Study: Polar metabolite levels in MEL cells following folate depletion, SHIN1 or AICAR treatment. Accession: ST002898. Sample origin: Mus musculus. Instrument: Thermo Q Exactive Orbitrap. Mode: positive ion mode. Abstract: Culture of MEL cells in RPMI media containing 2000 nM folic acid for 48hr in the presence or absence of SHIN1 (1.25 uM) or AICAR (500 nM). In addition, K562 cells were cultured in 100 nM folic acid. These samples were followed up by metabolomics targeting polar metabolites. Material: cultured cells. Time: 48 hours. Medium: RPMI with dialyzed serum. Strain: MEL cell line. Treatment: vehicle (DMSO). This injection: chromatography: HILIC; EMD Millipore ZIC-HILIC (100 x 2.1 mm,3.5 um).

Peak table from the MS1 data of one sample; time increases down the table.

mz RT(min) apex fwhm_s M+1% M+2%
630.785 18.12 6.9e5 14 - -
608.803 18.12 6.5e5 14 - -
648.822 18.12 5.4e5 14 - -
674.748 18.12 5.4e5 14 - -
692.785 18.12 5.3e5 13 - -
436.842 18.12 4.4e5 16 - -
714.767 18.12 4.3e5 16 - -
358.853 18.12 4.0e5 13 - -
732.804 18.12 3.5e5 14 - -
736.750 18.12 3.3e5 11 - -
374.867 18.12 3.3e5 12 - -
754.785 18.12 3.3e5 11 - -
128.993 18.12 2.9e5 6 - -
780.713 18.12 2.7e5 14 - -
527.826 18.12 2.4e5 4 - -
228.007 18.12 2.3e5 21 - -
480.857 18.12 1.1e6 14 7 -
418.857 18.14 1.9e6 13 8 -
502.813 18.14 1.4e6 14 - -
224.913 18.14 1.4e6 14 - -
524.821 18.14 9.3e5 13 11 6
396.875 18.14 7.7e5 14 6 -
330.877 18.14 7.2e5 13 - -
670.804 18.14 6.5e5 14 - -
144.921 18.14 3.7e5 7 - -
312.892 18.16 1.3e6 14 4 -
268.902 18.16 1.1e6 14 - -
686.778 18.16 3.3e5 10 - -
144.933 18.16 2.8e5 16 - -
562.777 18.16 2.7e5 13 - -
624.750 18.16 2.4e5 11 - -
708.759 18.16 2.4e5 10 - -
646.759 18.16 2.4e5 10 - -
690.723 18.16 2.3e5 9 - -
584.759 18.19 5.2e5 11 - -
374.828 18.19 3.5e5 9 - -
602.795 18.19 2.8e5 13 - -
624.776 18.19 2.4e5 13 - -
518.787 18.19 4.9e5 10 - -
478.795 18.21 1.1e6 10 - -
434.831 18.21 8.0e5 11 6 11
558.831 18.21 4.8e5 13 - -
228.910 18.21 4.8e5 14 - -
518.813 18.21 4.4e5 10 3 19
580.814 18.21 3.8e5 10 - -
540.796 18.21 3.6e5 10 - -
664.795 18.21 2.4e5 16 - -
412.823 18.22 1.6e6 10 3 16
350.848 18.22 1.5e6 12 4 17
284.876 18.22 3.9e5 13 - -
494.769 18.24 8.9e5 7 4 19
328.866 18.24 7.4e5 12 - -
456.813 18.24 6.5e5 10 - -
496.831 18.24 5.8e5 9 6 12
412.848 18.24 4.3e5 12 - -
600.733 18.24 3.0e5 9 - -
534.762 18.24 2.6e5 9 - -
428.797 18.24 9.1e5 9 - -
80.954 18.26 4.0e5 16 - -
472.787 18.26 3.8e5 9 - -
240.886 18.26 3.6e5 12 - -
596.788 18.26 2.4e5 10 - -
388.804 18.28 1.3e6 10 4 20
366.822 18.28 1.1e6 11 - -
450.805 18.28 5.2e5 10 - -
510.743 18.28 5.0e5 9 - -
428.822 18.28 4.1e5 10 - -
244.884 18.28 3.4e5 14 - -
574.805 18.28 3.3e5 13 - -
534.787 18.28 2.6e5 9 15 -
444.771 18.29 4.6e5 10 3 29
512.805 18.31 3.3e5 10 - -
488.761 18.31 2.8e5 10 - -
612.761 18.31 2.3e5 10 - -
368.820 18.31 2.3e5 10 - -
284.838 18.31 1.1e6 13 3 1
404.778 18.31 7.4e5 10 4 -
466.779 18.31 3.3e5 10 9 -
344.840 18.33 5.3e5 13 - -
444.796 18.33 3.5e5 12 - -
528.779 18.33 3.1e5 9 9 32
526.717 18.33 2.7e5 9 - -
504.735 18.33 2.5e5 8 - -
590.780 18.33 2.4e5 12 - -
338.806 18.36 1.3e6 12 4 27
382.796 18.36 7.7e5 12 5 28
260.858 18.36 6.5e5 15 - -
460.745 18.36 2.5e5 10 - -
406.776 18.36 2.3e5 10 - -
420.752 18.36 3.6e5 13 - -
96.928 18.38 8.9e5 10 - -
300.812 18.41 7.9e5 15 3 11
354.780 18.41 5.4e5 15 - -
360.814 18.41 4.0e5 15 2 -
460.770 18.43 2.5e5 15 3 -
314.788 18.45 9.8e5 14 2 34
232.842 18.45 7.4e5 16 - -
276.832 18.45 6.5e5 13 3 27
398.770 18.45 4.4e5 13 4 36
376.788 18.45 3.6e5 13 2 38
138.920 18.45 2.8e5 29 - -
180.872 18.45 2.8e5 18 - -
234.840 18.45 2.3e5 16 - -
243.981 18.48 6.3e5 29 6 15
250.892 18.50 1.9e6 3 - -
306.858 18.50 1.0e6 3 - -
290.884 18.50 7.9e5 4 - -
372.830 18.50 3.9e5 4 - -
388.804 18.50 3.2e5 3 - -
350.848 18.50 2.7e5 4 - -
328.866 18.50 2.4e5 3 - -
198.923 18.55 3.2e5 30 - -
277.095 18.58 2.8e5 36 - -
250.892 18.88 3.6e5 20 - -
184.920 18.88 2.3e5 27 - -
147.169 18.90 5.2e5 114 - -
123.055 18.90 2.8e5 74 - -
144.928 18.98 1.4e6 16 - -
234.918 18.98 3.3e5 46 - -
143.040 19.35 6.4e5 64 - -
123.055 19.35 2.5e5 13 - -
171.149 19.50 1.3e6 95 - -
104.071 20.70 4.7e5 120 - -
